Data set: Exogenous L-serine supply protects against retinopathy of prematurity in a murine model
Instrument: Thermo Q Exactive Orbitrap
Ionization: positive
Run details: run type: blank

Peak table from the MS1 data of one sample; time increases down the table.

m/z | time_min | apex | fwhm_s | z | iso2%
153.1018 | 4.97 | 8.9e3 | 13 | - | -
391.9593 | 4.99 | 1.3e4 | 121 | - | -
469.9368 | 4.99 | 7.6e3 | 94 | - | -
187.0959 | 4.99 | 6.6e3 | 82 | - | -
316.2837 | 4.99 | 6.4e3 | 14 | - | -
144.0652 | 5.02 | 1.7e4 | 37 | - | -
356.2897 | 5.02 | 1.0e4 | 69 | - | -
225.1259 | 5.02 | 7.2e3 | 12 | - | -
78.3592 | 5.02 | 6.9e3 | 51 | - | -
297.1411 | 5.04 | 9.3e3 | 45 | - | -
307.0264 | 5.06 | 3.6e4 | 107 | - | -
98.0967 | 5.06 | 6.9e3 | 98 | - | -
179.1060 | 5.06 | 6.8e3 | 45 | - | -
156.1490 | 5.06 | 6.2e3 | 29 | - | -
347.0370 | 5.08 | 6.9e3 | 13 | - | -
274.2730 | 5.08 | 6.7e3 | 26 | - | -
259.1895 | 5.10 | 6.3e3 | 22 | - | -
164.1358 | 5.10 | 5.9e3 | 18 | - | -
142.0972 | 5.13 | 9.2e3 | 44 | - | -
388.3408 | 5.13 | 7.3e3 | 28 | - | -
200.0577 | 5.13 | 6.4e3 | 54 | - | -
164.0927 | 5.13 | 6.0e3 | 16 | - | -
276.1067 | 5.13 | 6.0e3 | 8 | - | -
415.2100 | 5.13 | 5.9e3 | 21 | - | -
152.0701 | 5.15 | 1.0e4 | 110 | - | -
421.3340 | 5.15 | 7.2e3 | 27 | - | -
172.1327 | 5.15 | 6.7e3 | 13 | - | -
207.1584 | 5.15 | 5.9e3 | 31 | - | -
144.9498 | 5.17 | 3.9e4 | 8 | - | -
447.3455 | 5.17 | 9.1e3 | 235 | - | -
279.0107 | 5.17 | 8.6e3 | 77 | - | -
259.1167 | 5.17 | 7.6e3 | 33 | - | -
192.1588 | 5.17 | 7.5e3 | 28 | - | -
433.3299 | 5.17 | 6.5e3 | 44 | - | -
243.2059 | 5.17 | 6.3e3 | 18 | - | -
251.0312 | 5.17 | 6.1e3 | 17 | - | -
208.1266 | 5.19 | 1.1e4 | 148 | - | -
173.0802 | 5.19 | 1.0e4 | 78 | - | -
721.6432 | 5.19 | 8.1e3 | 98 | - | -
123.1167 | 5.19 | 7.3e3 | 95 | - | -
